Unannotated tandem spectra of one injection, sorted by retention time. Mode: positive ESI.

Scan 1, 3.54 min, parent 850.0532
167.0133 ... 7
199.0393 ... 7
215.9741 ... 9
227.9106 ... 9
230.9505 ... 7
237.0820 ... 7
263.9586 ... 9
265.1314 ... 7
272.9208 ... 7
313.1110 ... 9
359.9279 ... 15
451.2620 ... 7
512.0777 ... 8
523.9634 ... 9
543.9753 ... 8
563.9619 ... 19
675.9875 ... 8
807.8624 ... 14
808.0067 ... 100
808.9592 ... 11
809.0223 ... 12
850.0499 ... 37

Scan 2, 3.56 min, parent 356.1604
105.0297 ... 8
127.0809 ... 9
149.0549 ... 9
157.0746 ... 8
165.0997 ... 11
168.0883 ... 8
170.0612 ... 8
188.1078 ... 21
189.0994 ... 98
190.0887 ... 11
193.0709 ... 7
203.0606 ... 8
215.0466 ... 9
243.0999 ... 10
278.2298 ... 8
283.1084 ... 7
299.0228 ... 8
322.1958 ... 8
328.1108 ... 8
338.1406 ... 11
338.2301 ... 9
356.1605 ... 100

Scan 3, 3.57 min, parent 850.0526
167.0830 ... 8
175.9855 ... 10
189.1117 ... 9
247.9371 ... 10
248.9125 ... 15
277.0989 ... 9
286.0836 ... 9
299.9207 ... 9
339.1061 ... 8
340.1205 ... 8
457.1833 ... 8
460.0822 ... 7
563.9473 ... 10
627.9149 ... 9
658.6397 ... 8
675.9810 ... 26
695.9378 ... 8
807.8989 ... 15
808.0129 ... 100
808.9483 ... 16
808.9768 ... 19
850.0521 ... 57

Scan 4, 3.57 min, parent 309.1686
125.0890 ... 10
127.0670 ... 17
141.0889 ... 14
147.0865 ... 13
147.1196 ... 16
179.1385 ... 14
199.0971 ... 10
204.0449 ... 11
205.1227 ... 12
209.1443 ... 13
211.1235 ... 10
243.1551 ... 12
266.0930 ... 12
271.1418 ... 13
273.1866 ... 12
274.2007 ... 11
292.2214 ... 15
293.1279 ... 10
303.1013 ... 10
307.1266 ... 11
307.2145 ... 12
309.1644 ... 100

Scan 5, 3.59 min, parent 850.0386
173.0610 ... 10
208.0727 ... 10
219.1189 ... 10
246.9247 ... 11
251.1126 ... 13
281.0814 ... 11
391.9316 ... 11
407.1708 ... 12
483.1575 ... 10
543.9351 ... 10
543.9632 ... 12
546.2578 ... 11
655.8862 ... 10
655.9219 ... 10
675.9279 ... 10
675.9805 ... 14
695.9930 ... 10
807.8212 ... 12
807.9765 ... 86
808.0071 ... 100
808.9905 ... 22
809.0388 ... 20

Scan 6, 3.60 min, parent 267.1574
77.9429 ... 52
93.0737 ... 77
97.1052 ... 52
113.0634 ... 47
123.0362 ... 44
123.1092 ... 42
160.9253 ... 56
161.1261 ... 37
197.1135 ... 51
200.0375 ... 61
207.0960 ... 51
211.0665 ... 72
212.1379 ... 59
219.1714 ... 52
221.0810 ... 58
231.1082 ... 40
237.1210 ... 55
248.1269 ... 55
249.0782 ... 43
249.1151 ... 100
249.1476 ... 76
265.1398 ... 74

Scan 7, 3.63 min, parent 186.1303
85.0276 ... 41
91.0542 ... 32
107.0725 ... 28
123.1073 ... 5
139.1014 ... 18
149.0976 ... 20
161.0872 ... 10
162.0061 ... 13
163.1163 ... 27
167.0415 ... 11
167.0696 ... 4
169.0890 ... 26
169.1145 ... 26
179.9718 ... 7
186.1323 ... 100

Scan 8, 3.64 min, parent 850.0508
132.0695 ... 6
216.9480 ... 7
223.9960 ... 7
266.0197 ... 8
285.1156 ... 7
377.1176 ... 7
381.1899 ... 6
383.1074 ... 6
399.2060 ... 6
423.2029 ... 6
451.9451 ... 6
467.2632 ... 6
531.2188 ... 7
543.9636 ... 10
655.9570 ... 8
675.9781 ... 15
807.7719 ... 9
807.9965 ... 100
808.9501 ... 14
809.0046 ... 8
810.0048 ... 7
850.0556 ... 53

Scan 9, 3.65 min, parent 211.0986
95.0840 ... 7
98.9859 ... 50
105.0143 ... 17
105.0343 ... 42
105.8583 ... 5
123.0514 ... 4
141.0896 ... 5
149.0015 ... 4
149.0593 ... 100
150.0644 ... 10
151.8783 ... 5
153.0801 ... 9
167.0518 ... 4
181.0858 ... 4
193.0764 ... 6
193.1274 ... 3
195.1028 ... 3

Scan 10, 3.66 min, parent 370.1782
99.0417 ... 26
125.0974 ... 45
148.0728 ... 26
167.0447 ... 28
183.1046 ... 50
189.1052 ... 100
190.0986 ... 25
191.1077 ... 20
193.1619 ... 26
202.1236 ... 20
218.9986 ... 28
223.1378 ... 20
225.1186 ... 29
245.0988 ... 18
252.1288 ... 47
321.0905 ... 19
321.1262 ... 20
333.1985 ... 25
351.1400 ... 19
352.1587 ... 27
365.1331 ... 18
370.1821 ... 53

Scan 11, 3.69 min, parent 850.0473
193.1193 ... 9
206.0444 ... 10
236.9499 ... 11
247.9348 ... 9
267.0783 ... 9
291.9517 ... 9
293.1767 ... 13
299.9348 ... 11
319.9316 ... 10
388.9744 ... 12
431.7554 ... 10
431.9297 ... 13
433.2450 ... 10
471.9307 ... 10
473.2111 ... 9
543.9718 ... 9
675.9829 ... 15
807.6922 ... 10
807.9022 ... 29
808.0071 ... 100
808.9705 ... 14
809.0227 ... 22

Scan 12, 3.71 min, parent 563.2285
97.0687 ... 26
127.1164 ... 21
133.1083 ... 26
155.1083 ... 31
216.1267 ... 20
229.0511 ... 18
236.1187 ... 29
249.0948 ... 21
250.1350 ... 22
265.1391 ... 33
296.0453 ... 22
321.1777 ... 33
337.1025 ... 100
338.0809 ... 33
338.1193 ... 32
351.2304 ... 23
354.1413 ... 23
369.2335 ... 20
400.0682 ... 23
451.2710 ... 19
527.2676 ... 28
541.0761 ... 20

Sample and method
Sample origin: Homo sapiens
Acquired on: maXis
Preparation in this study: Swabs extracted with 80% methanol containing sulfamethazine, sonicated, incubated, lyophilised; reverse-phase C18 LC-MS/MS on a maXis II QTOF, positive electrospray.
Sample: clinical group: deceased; treatment: decomposition of donor body outdoors; method: reverse phase C18, positive ESI, maXis II; extract: 80% methanol; material: skin swab
Project: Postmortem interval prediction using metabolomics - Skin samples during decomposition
